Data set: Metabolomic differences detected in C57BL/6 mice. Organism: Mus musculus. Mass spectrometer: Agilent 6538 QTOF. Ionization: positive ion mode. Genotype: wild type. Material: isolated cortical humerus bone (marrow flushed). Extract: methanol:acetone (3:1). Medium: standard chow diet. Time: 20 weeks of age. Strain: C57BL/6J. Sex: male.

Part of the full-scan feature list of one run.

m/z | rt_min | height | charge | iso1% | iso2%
758.962 | 4.34 | 2.8e3 | - | - | -
646.910 | 4.34 | 1.9e3 | - | - | -
863.413 | 4.34 | 1.8e3 | - | - | -
1007.988 | 4.34 | 1.6e3 | - | - | -
1019.953 | 4.34 | 1.6e3 | - | - | -
757.966 | 4.36 | 1.2e4 | 1 | 18 | 30
735.981 | 4.36 | 5.7e3 | - | - | -
333.950 | 4.36 | 5.3e3 | - | - | -
831.889 | 4.36 | 5.0e3 | - | - | -
994.862 | 4.36 | 4.9e3 | 1 | 37 | 91
668.925 | 4.36 | 4.2e3 | - | - | -
849.869 | 4.36 | 3.5e3 | - | - | -
296.996 | 4.36 | 2.7e3 | - | - | -
1051.947 | 4.36 | 2.4e3 | - | - | -
932.894 | 4.36 | 2.1e3 | - | - | -
998.859 | 4.36 | 1.8e3 | - | - | -
1014.830 | 4.36 | 1.6e3 | - | - | -
334.949 | 4.39 | 1.2e4 | - | - | -
171.979 | 4.39 | 1.1e4 | - | - | -
318.971 | 4.39 | 6.5e3 | - | - | -
702.868 | 4.39 | 4.0e3 | - | - | -
261.128 | 4.39 | 3.3e3 | - | - | -
184.089 | 4.39 | 3.2e3 | - | - | -
716.851 | 4.39 | 2.6e3 | - | - | -
202.932 | 4.39 | 2.4e3 | - | - | -
280.038 | 4.39 | 2.3e3 | - | - | -
1026.812 | 4.39 | 2.0e3 | - | - | -
1125.885 | 4.39 | 1.7e3 | - | - | -
1301.746 | 4.39 | 1.5e3 | - | - | -
964.913 | 4.39 | 1.5e3 | - | - | -
662.366 | 4.41 | 9.2e3 | 2 | 83 | -
684.895 | 4.41 | 6.5e3 | - | - | -
785.344 | 4.41 | 6.1e3 | - | - | -
769.374 | 4.41 | 4.8e3 | - | - | -
539.900 | 4.41 | 4.6e3 | - | - | -
378.160 | 4.41 | 4.5e3 | - | - | -
521.935 | 4.41 | 4.5e3 | - | - | -
408.882 | 4.41 | 3.4e3 | - | - | -
555.880 | 4.41 | 3.2e3 | - | - | -
605.892 | 4.41 | 2.6e3 | - | - | -
678.955 | 4.41 | 2.4e3 | - | - | -
205.093 | 4.41 | 1.9e3 | - | - | -
962.918 | 4.41 | 1.9e3 | - | - | -
198.121 | 4.41 | 1.9e3 | - | - | -
1036.853 | 4.41 | 1.8e3 | - | - | -
669.375 | 4.41 | 1.6e3 | - | - | -
203.929 | 4.43 | 1.3e4 | - | - | -
670.356 | 4.43 | 7.6e3 | 2 | 71 | -
537.906 | 4.43 | 7.4e3 | - | - | -
371.172 | 4.43 | 5.7e3 | - | - | -
374.934 | 4.43 | 5.5e3 | - | - | -
654.379 | 4.43 | 5.2e3 | - | - | -
547.930 | 4.43 | 5.1e3 | - | - | -
553.881 | 4.43 | 5.1e3 | - | - | -
563.903 | 4.43 | 3.8e3 | - | - | -
392.909 | 4.43 | 3.7e3 | - | - | -
694.925 | 4.43 | 3.2e3 | - | - | -
710.904 | 4.43 | 2.7e3 | - | - | -
104.954 | 4.43 | 2.6e3 | - | - | -
742.856 | 4.43 | 2.5e3 | - | - | -
595.867 | 4.43 | 2.3e3 | - | - | -
746.947 | 4.43 | 2.3e3 | - | - | -
621.867 | 4.43 | 2.3e3 | - | - | -
305.154 | 4.43 | 1.9e3 | - | - | -
701.882 | 4.43 | 1.8e3 | - | - | -
891.848 | 4.43 | 1.8e3 | - | - | -
390.912 | 4.45 | 7.6e3 | - | - | -
683.903 | 4.45 | 3.3e3 | - | - | -
531.962 | 4.45 | 2.6e3 | - | - | -
458.898 | 4.45 | 2.5e3 | - | - | -
762.914 | 4.45 | 2.3e3 | - | - | -
376.930 | 4.45 | 2.3e3 | - | - | -
768.863 | 4.45 | 2.3e3 | - | - | -
726.877 | 4.45 | 2.2e3 | - | - | -
906.833 | 4.45 | 1.9e3 | - | - | -
418.908 | 4.45 | 1.8e3 | - | - | -
523.923 | 4.45 | 1.8e3 | - | - | -
474.874 | 4.45 | 1.8e3 | - | - | -
501.995 | 4.45 | 1.7e3 | - | - | -
565.903 | 4.45 | 1.5e3 | - | - | -
894.817 | 4.45 | 1.4e3 | - | - | -
138.101 | 4.48 | 1.3e4 | - | - | -
400.939 | 4.48 | 1.0e4 | - | - | -
416.910 | 4.48 | 6.0e3 | - | - | -
130.155 | 4.48 | 3.9e3 | - | - | -
468.928 | 4.48 | 3.7e3 | - | - | -
699.884 | 4.48 | 3.0e3 | - | - | -
668.367 | 4.48 | 2.5e3 | - | - | -
673.881 | 4.48 | 2.5e3 | - | - | -
536.914 | 4.48 | 2.3e3 | - | - | -
610.842 | 4.48 | 2.2e3 | - | - | -
432.889 | 4.48 | 2.0e3 | - | - | -
594.874 | 4.48 | 2.0e3 | - | - | -
798.527 | 4.48 | 2.0e3 | - | - | -
579.888 | 4.48 | 1.9e3 | - | - | -
647.874 | 4.48 | 1.8e3 | - | - | -
189.067 | 4.48 | 1.8e3 | - | - | -
384.967 | 4.50 | 7.5e3 | - | - | -
107.070 | 4.50 | 4.1e3 | - | - | -
311.898 | 4.50 | 4.0e3 | - | - | -
